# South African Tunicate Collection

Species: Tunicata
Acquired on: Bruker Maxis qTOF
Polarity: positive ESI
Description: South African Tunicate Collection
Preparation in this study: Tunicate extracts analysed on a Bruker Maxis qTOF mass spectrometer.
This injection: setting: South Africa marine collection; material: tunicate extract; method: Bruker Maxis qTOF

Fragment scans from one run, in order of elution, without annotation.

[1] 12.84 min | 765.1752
725.4226[100%];
664.5068[70%];
663.5039[53%];
716.5422[51%];
763.5750[49%];
727.4489[48%];
537.4337[46%];
389.2953[45%];
726.4261[45%];
607.4221[44%];
551.3729[43%];
758.5881[40%];
214.1388[39%];
147.1194[39%];
757.8761[39%];
288.2143[37%];
674.9301[36%];
701.5179[36%];
538.4383[32%];
108.0852[31%];
291.2353[30%];
762.5692[30%];
395.2865[28%];
511.3821[28%];
763.2628[26%]

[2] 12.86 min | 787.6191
122.1071[100%];
128.1145[50%];
663.4899[37%];
685.4673[32%];
292.1970[31%];
784.6007[29%];
220.1539[27%];
440.3081[27%];
306.2326[27%];
619.4963[27%];
765.9120[26%];
764.9436[26%];
175.1083[25%];
123.1026[25%];
125.1038[25%];
302.7378[25%];
380.7744[25%];
785.5967[22%];
180.1247[22%];
124.0939[19%];
495.3060[18%];
785.6534[17%]

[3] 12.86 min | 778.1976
489.3237[100%];
605.4390[92%];
763.5416[87%];
157.1190[85%];
775.5892[84%];
357.2841[81%];
343.2311[77%];
775.3367[71%];
307.2079[69%];
774.5505[67%];
774.7408[67%];
775.6432[67%];
265.1491[66%];
774.9344[63%];
116.1165[60%];
351.7570[52%];
490.3448[52%];
776.6163[52%];
774.2350[48%];
265.9726[45%]

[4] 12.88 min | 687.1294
685.4903[100%];
273.2104[6%];
525.3748[6%];
537.4349[6%];
458.3396[6%];
679.5253[6%];
325.2330[5%];
404.7267[5%];
684.0001[5%];
363.9599[5%];
313.2242[5%];
685.3759[5%];
341.2155[4%];
311.2386[4%];
332.9267[4%];
273.7103[4%];
389.2779[4%];
545.4109[4%];
683.8389[4%];
137.1168[4%];
186.1450[4%];
685.1962[4%]

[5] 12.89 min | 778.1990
776.6007[100%];
332.2629[98%];
287.0303[94%];
687.8234[94%];
512.3906[90%];
608.4510[90%];
115.0873[78%];
774.6694[70%];
774.6037[65%];
775.5817[65%];
774.9128[62%]

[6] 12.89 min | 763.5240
759.5613[100%];
460.8270[99%];
379.3032[90%];
687.8704[90%];
663.5229[82%];
537.4316[73%];
760.6071[72%];
761.5397[72%];
526.3761[69%];
737.5488[67%];
760.5411[66%];
381.2703[64%];
760.0336[64%];
538.4575[57%];
726.4271[57%]

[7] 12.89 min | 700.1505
698.5628[100%];
537.4342[83%];
698.6256[80%];
654.3160[77%];
697.6154[77%];
402.2976[73%];
491.0086[71%];
695.7276[68%];
698.1797[67%];
524.9099[63%];
697.1815[63%];
351.2704[62%];
157.1347[57%];
696.5455[57%]

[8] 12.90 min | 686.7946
679.5306[100%];
537.4423[97%];
438.3358[91%];
331.7430[89%];
685.2143[81%];
117.1028[80%];
683.4938[70%];
505.3842[67%];
670.2634[63%];
563.4382[62%];
538.4783[58%];
447.3315[55%];
679.8672[52%];
402.6790[51%];
670.5466[51%];
643.1600[49%];
244.1895[48%];
678.5481[48%];
683.6296[48%];
115.0854[46%];
351.2624[46%];
504.3710[46%];
536.8503[46%];
647.3785[46%];
213.8050[45%];
365.1810[45%];
438.8163[45%];
449.3727[45%]

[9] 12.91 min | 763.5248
761.6265[100%];
761.5609[53%];
759.6274[52%];
760.6470[51%];
607.4438[50%];
761.9332[43%];
99.0921[43%];
197.1323[43%];
465.3793[42%];
341.0448[41%];
179.1363[40%];
251.1411[40%];
447.3268[38%];
760.5751[33%];
439.3305[30%];
395.2723[29%];
725.4689[29%];
551.3738[27%]

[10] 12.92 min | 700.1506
697.6169[100%];
698.6240[57%];
305.8916[33%];
505.3989[32%];
286.8736[22%];
186.1384[22%];
397.9674[21%];
476.3932[20%];
696.4897[20%];
517.8918[19%];
697.2013[19%];
698.5267[17%];
696.8745[16%];
466.3393[15%];
698.0622[14%];
621.4761[13%];
656.4147[13%];
431.8077[13%]

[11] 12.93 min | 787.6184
128.1213[100%];
130.1694[92%];
607.4437[79%];
302.2266[76%];
537.4294[76%];
322.2419[73%];
313.2267[71%];
122.1069[69%];
421.2607[68%];
765.6002[67%];
124.0997[59%];
785.5366[55%];
785.2669[54%];
409.2999[52%];
765.2647[47%];
663.5099[45%];
785.6588[45%]

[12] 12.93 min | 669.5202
642.4733[100%];
253.8694[95%];
186.1335[94%];
625.5827[84%];
667.8243[79%];
623.5635[76%];
667.4948[61%]
